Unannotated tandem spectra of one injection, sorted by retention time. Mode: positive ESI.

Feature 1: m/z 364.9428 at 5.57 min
* 364.946;100
* 358.943;29
* 359.275;21
* 129.102;21
* 360.945;18
* 361.279;13
* 116.069;10
* 354.939;6
* 257.198;5
* 353.268;5
* 294.894;4
* 355.274;4
* 295.224;4
* 95.084;4

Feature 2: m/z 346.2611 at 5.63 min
* 100.111;100
* 142.086;88
* 114.090;70
* 156.101;50
* 128.106;50
* 112.086;42
* 340.259;40
* 227.175;36
* 213.159;23
* 185.164;19
* 239.187;19
* 210.149;15
* 326.244;14
* 269.186;10

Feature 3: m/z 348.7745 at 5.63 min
* 100.111;100
* 142.086;95
* 114.091;85
* 156.101;55
* 128.106;48
* 112.086;44
* 340.259;41
* 227.176;36
* 213.160;24
* 185.164;21
* 239.187;17
* 210.149;16
* 326.243;15
* 199.180;12

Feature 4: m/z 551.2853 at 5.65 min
* 116.070;100
* 266.085;96
* 129.101;87
* 283.112;86
* 148.075;79
* 547.922;77
* 160.043;74
* 551.292;63
* 548.424;63
* 247.156;43
* 213.123;40
* 150.091;40
* 390.215;38
* 128.107;38

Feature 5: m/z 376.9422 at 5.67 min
* 142.086;100
* 312.227;62
* 171.150;36
* 227.175;31
* 340.259;27
* 116.069;26
* 376.946;25
* 114.090;24
* 326.245;22
* 120.080;19
* 233.165;17
* 282.715;17
* 199.144;16
* 276.709;14

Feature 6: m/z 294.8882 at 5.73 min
* 116.070;100
* 178.086;26
* 156.101;26
* 130.063;22
* 144.101;20
* 129.102;13
* 145.105;11
* 120.081;9
* 193.099;9
* 257.195;7
* 146.025;7
* 249.091;6
* 179.092;6
* 205.101;6

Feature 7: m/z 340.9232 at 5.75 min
* 100.110;100
* 116.070;90
* 181.097;82
* 129.101;74
* 213.159;57
* 323.157;53
* 227.175;51
* 336.254;49
* 297.730;48
* 335.918;46
* 114.091;46
* 134.956;45
* 327.253;42
* 144.043;42

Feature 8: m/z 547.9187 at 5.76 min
* 547.921;100
* 283.111;57
* 266.084;45
* 129.102;23
* 148.074;20
* 160.043;20
* 269.185;19
* 396.195;18
* 116.071;17
* 150.090;17
* 131.117;12
* 310.273;11
* 213.124;10
* 257.197;10

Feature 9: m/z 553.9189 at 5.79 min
* 551.289;100
* 283.111;68
* 553.923;58
* 266.084;52
* 116.070;41
* 552.293;33
* 338.207;27
* 150.090;23
* 160.043;22
* 552.337;19
* 269.186;19
* 148.076;19
* 546.916;18
* 213.123;17

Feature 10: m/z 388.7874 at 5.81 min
* 142.086;100
* 326.244;66
* 114.090;45
* 276.710;41
* 220.167;34
* 112.086;33
* 333.252;27
* 225.171;27
* 213.160;25
* 340.259;19
* 196.133;18
* 185.165;17
* 255.170;16
* 227.175;15

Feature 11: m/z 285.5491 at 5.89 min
* 128.106;100
* 129.102;45
* 132.101;41
* 156.101;38
* 95.084;10
* 275.208;10
* 266.202;10
* 257.198;10
* 147.113;6
* 109.100;6
* 130.086;6
* 221.091;5
* 101.106;5
* 133.103;4

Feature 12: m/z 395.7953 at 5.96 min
* 142.086;100
* 340.259;96
* 100.111;88
* 283.717;55
* 114.091;46
* 326.244;46
* 112.086;45
* 227.175;43
* 225.171;38
* 156.101;35
* 213.160;28
* 128.106;21
* 220.168;19
* 185.164;18

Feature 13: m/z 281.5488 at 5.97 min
* 129.102;100
* 257.197;28
* 220.089;28
* 95.084;19
* 109.100;9
* 130.105;8
* 222.160;7
* 240.170;7
* 101.106;7
* 123.116;5
* 235.111;5
* 205.101;5
* 195.149;5
* 221.092;4

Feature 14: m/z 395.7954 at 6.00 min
* 142.086;100
* 326.244;62
* 114.090;54
* 340.260;36
* 213.159;33
* 185.165;28
* 100.111;27
* 283.718;24
* 112.086;23
* 227.176;23
* 156.102;19
* 225.171;16
* 255.170;14
* 128.106;11

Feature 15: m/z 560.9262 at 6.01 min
* 560.932;100
* 129.101;11
* 385.292;5
* 374.289;5
* 312.192;4
* 116.070;4
* 213.123;4
* 197.128;3
* 324.291;3
* 553.922;3
* 257.197;3
* 554.427;3
* 255.170;3
* 385.795;2

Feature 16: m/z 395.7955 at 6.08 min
* 142.086;100
* 326.244;62
* 340.260;50
* 114.090;44
* 276.710;37
* 112.086;36
* 220.167;32
* 370.290;27
* 227.175;24
* 213.160;23
* 239.187;20
* 100.111;20
* 185.165;16
* 196.133;13

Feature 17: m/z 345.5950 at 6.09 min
* 129.102;100
* 257.196;53
* 340.255;43
* 342.148;40
* 340.929;39
* 294.889;37
* 290.221;31
* 116.069;29
* 239.084;29
* 215.079;28
* 276.706;22
* 183.058;21
* 109.101;18
* 342.256;18

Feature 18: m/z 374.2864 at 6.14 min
* 374.290;100
* 129.102;15
* 370.289;12
* 368.286;10
* 370.959;8
* 257.198;5
* 294.892;5
* 364.286;4
* 368.953;4
* 335.747;4
* 364.954;4
* 295.225;3
* 324.289;3
* 371.293;2

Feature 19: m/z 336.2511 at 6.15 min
* 171.149;100
* 260.197;74
* 147.112;52
* 129.101;46
* 199.144;43
* 327.920;38
* 185.165;35
* 213.159;35
* 130.085;23
* 333.929;21
* 328.253;21
* 321.916;17
* 336.247;13
* 312.228;12

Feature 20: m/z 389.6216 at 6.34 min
* 184.076;100
* 365.952;83
* 229.097;80
* 129.101;36
* 378.284;31
* 347.267;26
* 366.286;24
* 227.174;22
* 283.720;21
* 230.099;19
* 130.064;15
* 326.242;15
* 315.171;14
* 359.949;14

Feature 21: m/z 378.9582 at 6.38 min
* 378.962;100
* 129.102;19
* 374.961;15
* 375.297;13
* 373.292;11
* 372.958;11
* 213.160;10
* 185.165;9
* 376.781;7
* 294.891;6
* 257.196;5
* 369.290;4
* 368.958;4
* 109.100;3

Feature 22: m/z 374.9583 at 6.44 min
* 374.962;100
* 368.958;20
* 129.102;18
* 369.291;15
* 294.892;8
* 372.958;6
* 257.197;6
* 373.290;3
* 295.227;3
* 363.283;3
* 368.283;2
* 95.084;2
* 130.105;2
* 369.959;2

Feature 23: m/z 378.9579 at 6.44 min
* 378.962;100
* 375.297;47
* 374.962;46
* 129.102;25
* 372.959;14
* 368.957;12
* 369.291;11
* 294.892;9
* 373.291;9
* 376.780;8
* 257.197;7
* 375.966;6
* 377.282;5
* 295.226;5

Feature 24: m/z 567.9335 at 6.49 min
* 567.940;100
* 116.070;45
* 326.245;22
* 129.102;17
* 560.930;16
* 213.124;14
* 561.936;12
* 374.963;9
* 562.440;9
* 257.199;7
* 291.133;7
* 441.840;7
* 385.294;7
* 554.932;6

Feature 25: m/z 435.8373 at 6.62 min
* 435.841;100
* 129.102;25
* 426.836;18
* 427.336;9
* 257.197;9
* 275.207;6
* 147.112;5
* 312.289;5
* 130.085;4
* 403.303;4
* 427.837;3
* 322.745;3
* 266.201;2
* 385.293;2

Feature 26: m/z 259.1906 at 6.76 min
* 129.102;100
* 134.955;40
* 130.084;29
* 95.085;28
* 136.074;27
* 107.084;26
* 108.080;22
* 160.063;19
* 130.062;19
* 143.060;17
* 201.138;16
* 147.115;16
* 191.117;15
* 210.066;15

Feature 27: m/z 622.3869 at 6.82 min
* 622.393;100
* 213.123;68
* 388.255;35
* 233.164;32
* 120.080;30
* 492.315;21
* 116.069;18
* 492.818;17
* 214.125;13
* 147.112;11
* 548.859;11
* 261.160;9
* 275.172;9
* 186.087;8

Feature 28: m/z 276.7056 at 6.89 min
* 144.044;100
* 129.101;62
* 220.088;54
* 192.093;50
* 191.085;28
* 111.984;20
* 116.049;17
* 145.047;17
* 205.075;14
* 115.086;12
* 203.084;10
* 202.078;9
* 204.092;9
* 95.085;8

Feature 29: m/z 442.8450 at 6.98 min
* 442.849;100
* 129.102;56
* 275.207;26
* 432.835;18
* 243.182;17
* 257.198;12
* 433.844;12
* 147.113;12
* 434.343;10
* 130.085;10
* 433.333;8
* 338.306;7
* 326.305;5
* 315.737;5

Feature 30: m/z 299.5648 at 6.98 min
* 129.101;100
* 266.203;26
* 257.197;22
* 275.207;21
* 295.903;18
* 147.113;16
* 186.149;14
* 266.704;12
* 130.086;12
* 130.105;11
* 95.084;11
* 276.210;9
* 296.238;8
* 240.172;8

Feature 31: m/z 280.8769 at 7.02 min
* 220.088;100
* 129.101;41
* 235.112;24
* 205.101;20
* 221.092;17
* 257.198;14
* 192.093;10
* 115.086;9
* 95.085;8
* 203.085;7
* 263.105;6
* 120.080;5
* 109.100;4
* 166.087;4

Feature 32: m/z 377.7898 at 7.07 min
* 129.101;100
* 257.197;16
* 115.086;12
* 95.084;12
* 222.159;8
* 109.099;6
* 205.132;6
* 240.169;5
* 139.085;5
* 369.771;5
* 212.176;5
* 130.085;5
* 101.106;5
* 112.075;4

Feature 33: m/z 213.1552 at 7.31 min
* 169.076;100
* 211.087;86
* 193.076;66
* 115.053;41
* 167.059;21
* 98.059;18
* 140.049;16
* 168.066;15
* 194.079;13
* 192.067;10
* 142.064;8
* 211.144;8
* 154.074;7
* 114.089;6

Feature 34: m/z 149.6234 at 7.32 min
* 103.053;100
* 105.044;64
* 114.092;25
* 117.964;22
* 118.060;22
* 95.059;19
* 102.046;19
* 105.985;16
* 118.940;15
* 135.086;15
* 104.053;12
* 124.020;12
* 132.065;12
* 107.076;11

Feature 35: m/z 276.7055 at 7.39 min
* 220.088;100
* 192.094;94
* 191.085;59
* 129.101;42
* 203.086;33
* 114.091;17
* 105.068;16
* 205.102;12
* 202.077;12
* 185.165;10
* 204.093;7
* 115.052;7
* 219.081;7
* 257.199;7

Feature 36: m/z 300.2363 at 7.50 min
* 275.207;100
* 258.182;26
* 129.102;24
* 298.274;16
* 276.211;13
* 147.112;11
* 291.733;9
* 195.150;6
* 130.085;6
* 101.106;5
* 280.264;5
* 292.234;4
* 95.084;4
* 259.185;4

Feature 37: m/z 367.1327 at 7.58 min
* 281.099;100
* 367.136;91
* 195.063;66
* 129.101;21
* 282.102;16
* 100.111;13
* 130.065;10
* 118.065;9
* 175.087;6
* 150.130;5
* 185.164;5
* 157.136;4
* 227.177;4
* 130.104;4

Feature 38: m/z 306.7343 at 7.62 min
* 129.101;100
* 144.045;63
* 95.084;45
* 136.975;34
* 275.208;26
* 101.106;25
* 193.096;25
* 192.076;21
* 102.090;19
* 264.171;19
* 130.084;16
* 147.114;15
* 116.049;15
* 137.105;13

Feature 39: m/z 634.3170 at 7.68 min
* 159.092;100
* 315.170;16
* 160.095;10
* 300.171;7
* 333.181;6
* 285.124;6
* 116.070;4
* 519.260;4
* 141.102;4
* 302.150;4
* 202.086;4
* 272.176;3
* 316.173;3
* 132.080;3

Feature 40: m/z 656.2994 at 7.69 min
* 656.304;100
* 326.244;99
* 425.312;93
* 213.159;69
* 312.228;66
* 538.396;52
* 185.165;31
* 426.315;18
* 327.247;17
* 196.133;14
* 539.398;13
* 559.253;12
* 313.230;11
* 225.123;8

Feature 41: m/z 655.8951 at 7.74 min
* 312.228;100
* 425.312;45
* 199.144;19
* 196.133;15
* 213.159;13
* 313.231;13
* 538.395;13
* 326.244;10
* 171.149;10
* 426.315;8
* 142.085;6
* 185.165;6
* 342.201;5
* 225.123;4

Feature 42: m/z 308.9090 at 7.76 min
* 129.102;100
* 95.083;33
* 130.085;32
* 136.974;23
* 275.207;22
* 147.114;20
* 288.137;17
* 258.182;13
* 257.200;12
* 101.107;12
* 105.031;11
* 220.142;10
* 109.099;9
* 130.065;8

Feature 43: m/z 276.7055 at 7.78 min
* 220.088;100
* 192.093;33
* 129.102;24
* 235.112;20
* 205.102;14
* 203.085;11
* 191.085;8
* 257.197;7
* 115.085;6
* 204.093;6
* 231.080;5
* 101.105;5
* 197.128;4
* 193.101;4

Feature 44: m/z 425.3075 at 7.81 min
* 196.133;100
* 171.150;53
* 312.228;53
* 129.102;28
* 425.312;24
* 199.143;21
* 213.161;14
* 313.227;13
* 142.087;11
* 97.102;8
* 227.175;8
* 147.114;7
* 257.196;7
* 326.244;7

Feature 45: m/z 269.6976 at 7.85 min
* 193.133;100
* 129.104;64
* 163.087;62
* 164.108;61
* 114.091;60
* 151.000;47
* 191.115;38
* 176.108;37
* 115.091;31
* 194.140;29
* 97.073;28
* 118.925;27
* 113.963;23
* 116.983;23

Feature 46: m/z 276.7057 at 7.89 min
* 220.088;100
* 150.129;76
* 185.165;48
* 114.090;42
* 192.093;39
* 213.160;31
* 129.101;30
* 196.132;28
* 235.111;17
* 205.100;17
* 203.085;12
* 142.085;10
* 182.118;10
* 186.168;7

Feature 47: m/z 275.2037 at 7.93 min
* 114.090;100
* 185.165;75
* 150.129;55
* 213.161;32
* 182.117;30
* 129.101;28
* 258.181;20
* 196.132;20
* 130.086;20
* 112.076;15
* 100.075;14
* 275.207;11
* 147.113;11
* 164.106;10

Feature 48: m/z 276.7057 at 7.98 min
* 220.089;100
* 150.129;38
* 192.094;32
* 185.164;22
* 114.091;18
* 235.112;17
* 129.102;15
* 213.159;14
* 205.102;14
* 203.087;13
* 258.181;12
* 196.135;12
* 197.129;8
* 142.087;6

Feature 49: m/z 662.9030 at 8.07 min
* 342.201;100
* 329.182;73
* 455.288;59
* 225.123;48
* 312.226;47
* 243.135;39
* 425.311;38
* 314.209;34
* 343.200;31
* 187.108;26
* 330.184;21
* 456.288;20
* 656.394;17
* 538.395;16

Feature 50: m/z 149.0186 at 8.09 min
* 103.054;100
* 131.048;24
* 105.043;22
* 128.013;16
* 111.002;16
* 104.055;15
* 128.958;13
* 102.045;13
* 115.987;11
* 105.071;10
* 111.054;9
* 120.079;9
* 100.937;8
* 111.085;8

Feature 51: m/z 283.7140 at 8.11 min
* 228.232;100
* 192.093;29
* 220.088;27
* 191.085;15
* 203.084;9
* 202.078;7
* 193.096;6
* 204.092;5
* 221.092;4
* 219.081;3
* 205.098;3

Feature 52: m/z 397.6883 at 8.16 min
* 397.692;100
* 341.150;26
* 130.064;18
* 318.146;8
* 321.114;7
* 100.111;6
* 319.141;5
* 284.114;5
* 342.151;5
* 129.102;5
* 355.249;4
* 340.262;4
* 341.654;4
* 327.152;4

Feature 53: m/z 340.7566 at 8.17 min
* 100.111;100
* 157.137;15
* 185.164;14
* 114.090;13
* 213.159;12
* 210.149;10
* 227.175;10
* 105.069;9
* 235.180;8
* 196.133;8
* 128.106;6
* 199.181;6
* 101.114;6

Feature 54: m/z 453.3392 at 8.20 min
* 100.111;100
* 340.259;87
* 453.344;58
* 210.148;58
* 196.133;57
* 185.165;38
* 227.175;35
* 199.181;28
* 213.160;26
* 326.243;24
* 341.264;15
* 129.102;12
* 211.150;10
* 275.208;10

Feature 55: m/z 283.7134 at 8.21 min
* 220.088;100
* 192.093;33
* 100.111;27
* 129.102;16
* 235.111;15
* 205.102;15
* 221.092;14
* 157.136;12
* 203.086;10
* 114.090;9
* 193.098;7
* 185.165;6
* 228.232;5
* 204.092;5

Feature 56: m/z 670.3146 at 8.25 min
* 326.244;100
* 439.327;54
* 670.321;45
* 343.198;31
* 213.159;25
* 201.123;22
* 196.133;20
* 328.224;19
* 356.218;19
* 455.288;17
* 129.101;16
* 342.202;16
* 327.249;15
* 239.139;14

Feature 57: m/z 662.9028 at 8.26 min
* 356.217;100
* 329.182;88
* 455.286;62
* 187.108;37
* 328.222;34
* 442.267;31
* 456.287;27
* 129.101;26
* 357.221;25
* 370.235;25
* 469.302;23
* 239.139;19
* 568.367;17
* 656.396;16

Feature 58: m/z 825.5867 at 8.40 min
* 326.243;100
* 439.327;60
* 196.134;24
* 552.411;24
* 327.246;20
* 440.331;19
* 213.161;17
* 553.409;11
* 665.496;10
* 312.228;6
* 185.164;6
* 227.174;5
* 666.497;4
* 340.264;4

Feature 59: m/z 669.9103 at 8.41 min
* 326.243;100
* 439.327;59
* 253.154;39
* 370.234;35
* 329.182;35
* 213.160;32
* 187.108;24
* 356.218;18
* 327.247;18
* 196.133;17
* 342.237;16
* 201.123;15
* 469.301;15
* 185.164;13

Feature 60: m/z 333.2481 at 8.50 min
* 220.167;100
* 326.245;91
* 276.710;45
* 213.160;39
* 114.091;39
* 150.130;37
* 142.086;35
* 196.133;27
* 185.164;22
* 327.245;19
* 220.133;15
* 277.211;15
* 197.135;7
* 317.076;6

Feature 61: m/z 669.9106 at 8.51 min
* 469.302;100
* 329.182;90
* 370.234;86
* 187.108;45
* 356.218;45
* 129.101;34
* 442.267;34
* 342.238;29
* 470.303;28
* 582.385;28
* 253.155;21
* 656.396;21
* 371.237;20
* 328.224;18

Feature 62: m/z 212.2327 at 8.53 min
* 98.059;100
* 154.073;24
* 183.150;22
* 97.100;22
* 138.126;20
* 153.891;20
* 153.066;14
* 114.089;14
* 112.026;12
* 127.083;9
* 126.029;9
* 193.076;9
* 126.042;8
* 137.109;8

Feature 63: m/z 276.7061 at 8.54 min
* 220.088;100
* 192.094;29
* 205.101;20
* 235.112;12
* 203.085;11
* 129.102;9
* 191.085;5
* 150.128;4
* 105.032;4
* 219.079;4
* 114.090;3
* 142.041;3
* 204.094;3

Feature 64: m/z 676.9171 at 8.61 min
* 329.182;100
* 483.318;93
* 384.249;90
* 370.234;73
* 267.170;58
* 187.107;57
* 253.155;39
* 271.165;33
* 285.180;30
* 442.265;29
* 326.243;28
* 596.400;26
* 356.254;25
* 484.320;24

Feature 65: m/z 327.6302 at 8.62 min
* 130.065;100
* 131.068;9
* 265.111;7
* 159.090;4
* 299.108;4
* 263.106;4
* 129.101;3
* 98.985;3
* 134.977;3

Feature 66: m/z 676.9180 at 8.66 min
* 329.182;100
* 370.233;100
* 483.318;92
* 384.249;85
* 253.155;66
* 187.108;48
* 271.165;40
* 267.171;36
* 326.244;34
* 442.265;33
* 484.319;30
* 342.238;29
* 285.181;27
* 596.401;25

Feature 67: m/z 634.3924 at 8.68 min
* 370.232;100
* 469.301;77
* 258.145;75
* 300.135;59
* 371.231;55
* 129.102;34
* 342.238;28
* 541.242;27
* 470.304;25
* 484.313;24
* 585.359;23
* 356.219;22
* 253.155;18
* 116.069;18

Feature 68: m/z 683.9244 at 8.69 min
* 326.244;100
* 340.259;81
* 253.155;66
* 483.319;62
* 370.234;60
* 384.247;39
* 342.238;38
* 201.122;37
* 285.179;37
* 187.106;34
* 453.343;32
* 129.102;27
* 681.907;25
* 143.116;24

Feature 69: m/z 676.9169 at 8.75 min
* 370.234;100
* 483.318;47
* 329.182;44
* 469.302;40
* 342.239;35
* 343.198;30
* 129.102;27
* 356.218;22
* 201.123;20
* 371.236;20
* 253.155;20
* 187.108;19
* 442.266;16
* 214.144;14

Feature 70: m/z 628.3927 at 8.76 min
* 370.234;100
* 129.102;95
* 232.130;83
* 253.154;71
* 342.239;48
* 246.145;38
* 298.175;38
* 345.213;35
* 143.081;34
* 196.134;30
* 371.238;26
* 483.315;25
* 271.164;25
* 175.107;23

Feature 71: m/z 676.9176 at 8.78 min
* 370.234;100
* 483.317;58
* 329.182;56
* 342.239;36
* 187.108;25
* 129.102;24
* 253.155;23
* 371.236;22
* 442.266;21
* 469.302;19
* 484.319;17
* 596.401;16
* 343.198;15
* 656.398;14

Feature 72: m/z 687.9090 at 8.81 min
* 370.233;100
* 687.911;71
* 483.317;61
* 342.240;53
* 343.197;40
* 129.101;35
* 201.124;35
* 187.107;34
* 371.238;29
* 253.156;24
* 484.318;23
* 214.144;19
* 456.281;18
* 596.401;16

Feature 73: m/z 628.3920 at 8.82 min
* 370.233;100
* 232.129;84
* 483.321;54
* 345.215;41
* 342.240;40
* 253.154;39
* 129.102;33
* 214.143;32
* 371.235;32
* 246.146;31
* 521.831;26
* 559.342;22
* 484.321;22
* 271.164;21

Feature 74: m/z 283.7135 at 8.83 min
* 192.093;100
* 220.088;99
* 191.085;59
* 203.085;20
* 193.096;19
* 202.078;19
* 221.093;16
* 205.101;11
* 204.092;9
* 219.081;9
* 129.102;7
* 190.076;6
* 235.112;6
* 155.059;6

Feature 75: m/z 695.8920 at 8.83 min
* 695.897;100
* 370.233;14
* 201.123;11
* 483.314;6
* 384.250;5
* 342.243;4
* 484.324;4
* 371.235;4
* 588.851;4
* 215.140;4
* 687.393;4
* 267.170;3
* 674.389;3
* 692.403;3

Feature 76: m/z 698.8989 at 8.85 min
* 698.905;100
* 695.899;86
* 696.399;70
* 696.899;25
* 694.918;19
* 201.123;19
* 695.419;19
* 370.235;11
* 342.237;9
* 267.172;8
* 483.316;8
* 384.247;7
* 285.181;6
* 271.162;6

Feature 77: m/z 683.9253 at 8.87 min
* 384.249;100
* 483.318;76
* 343.197;69
* 267.170;64
* 370.234;61
* 201.123;49
* 285.181;39
* 253.155;35
* 329.182;28
* 456.281;26
* 385.252;26
* 356.254;26
* 497.332;24
* 271.165;24

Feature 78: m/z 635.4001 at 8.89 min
* 384.250;100
* 267.169;92
* 232.129;66
* 285.182;55
* 497.333;50
* 483.316;43
* 246.145;38
* 356.254;29
* 345.214;26
* 370.234;26
* 143.117;20
* 528.838;20
* 214.145;18
* 385.251;17

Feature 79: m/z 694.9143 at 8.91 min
* 694.918;100
* 384.250;96
* 267.171;61
* 285.181;46
* 497.334;43
* 187.108;40
* 201.124;36
* 356.254;27
* 385.254;23
* 588.354;22
* 143.117;19
* 329.182;18
* 196.133;18
* 370.234;18

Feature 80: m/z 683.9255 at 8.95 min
* 384.249;100
* 267.171;69
* 329.182;63
* 497.333;63
* 285.181;41
* 187.108;31
* 356.254;29
* 610.416;21
* 483.318;20
* 498.337;20
* 385.252;19
* 370.234;18
* 442.266;16
* 343.198;15

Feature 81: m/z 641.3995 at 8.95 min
* 370.234;100
* 258.144;93
* 483.317;58
* 342.239;43
* 371.230;41
* 253.155;40
* 129.101;26
* 484.317;23
* 585.362;21
* 214.144;18
* 596.402;18
* 271.165;16
* 187.107;14
* 638.293;13

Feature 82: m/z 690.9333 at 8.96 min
* 384.249;100
* 267.171;54
* 285.181;50
* 497.334;50
* 343.197;33
* 201.124;29
* 483.318;27
* 610.418;26
* 356.254;24
* 370.233;23
* 187.108;21
* 385.253;20
* 215.139;19
* 690.939;18

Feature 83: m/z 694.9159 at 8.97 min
* 384.248;100
* 267.172;94
* 285.182;69
* 187.107;45
* 497.334;44
* 343.196;44
* 694.919;40
* 356.254;36
* 483.316;29
* 370.234;28
* 201.122;26
* 268.172;24
* 215.138;23
* 143.118;21

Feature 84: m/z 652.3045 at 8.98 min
* 652.309;100
* 356.217;41
* 129.101;34
* 239.138;25
* 187.108;22
* 225.124;19
* 455.285;16
* 329.182;16
* 328.221;15
* 200.128;12
* 541.241;12
* 182.117;11
* 143.080;10
* 342.201;10

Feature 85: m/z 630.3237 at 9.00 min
* 437.193;100
* 287.176;82
* 316.165;80
* 299.139;77
* 130.087;48
* 159.091;48
* 246.144;44
* 315.171;44
* 370.233;39
* 438.197;29
* 331.165;23
* 129.102;20
* 174.092;20
* 253.157;19

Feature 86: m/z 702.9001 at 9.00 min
* 702.904;100
* 304.162;13
* 332.673;11
* 681.396;10
* 671.886;8
* 201.124;8
* 684.404;8
* 680.891;7
* 627.862;7
* 437.191;6
* 692.387;6
* 694.399;6
* 267.172;6
* 354.683;5

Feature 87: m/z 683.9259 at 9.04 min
* 370.233;100
* 483.317;66
* 343.198;50
* 201.123;36
* 342.239;31
* 129.102;20
* 456.280;19
* 484.320;18
* 371.237;18
* 596.401;18
* 253.155;15
* 670.412;12
* 271.165;12
* 214.144;11

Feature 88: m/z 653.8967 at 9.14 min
* 356.217;100
* 455.286;71
* 239.138;48
* 129.102;44
* 328.223;36
* 172.133;29
* 271.164;29
* 554.346;29
* 244.262;28
* 469.302;28
* 257.152;26
* 370.234;26
* 200.128;25
* 253.154;25

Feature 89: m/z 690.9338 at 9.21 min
* 384.249;100
* 497.333;59
* 343.198;59
* 267.170;56
* 285.181;39
* 201.123;37
* 356.254;24
* 385.252;23
* 456.281;20
* 610.416;17
* 498.337;15
* 584.371;11
* 690.938;10
* 670.412;10

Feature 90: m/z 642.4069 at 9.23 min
* 246.145;100
* 384.249;97
* 267.170;79
* 497.335;61
* 285.179;56
* 359.228;47
* 610.414;28
* 356.254;27
* 535.846;24
* 573.358;24
* 638.291;21
* 640.348;18
* 385.253;17
* 284.200;16

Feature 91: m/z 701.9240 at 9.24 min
* 384.249;100
* 701.928;71
* 201.123;69
* 497.335;63
* 267.170;59
* 357.213;42
* 285.181;35
* 215.142;33
* 356.253;33
* 610.413;24
* 498.339;22
* 611.418;18
* 595.361;16
* 365.180;16

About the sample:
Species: Photorhabdus or Xenorhabdus
MS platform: impact
Preparation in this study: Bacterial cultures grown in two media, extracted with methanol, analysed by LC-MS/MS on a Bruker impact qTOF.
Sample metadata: method: Bruker impact qTOF LC-MS/MS; extract: methanol; material: bacterial culture extract
Data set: PhotoXeno Thai screen
Repository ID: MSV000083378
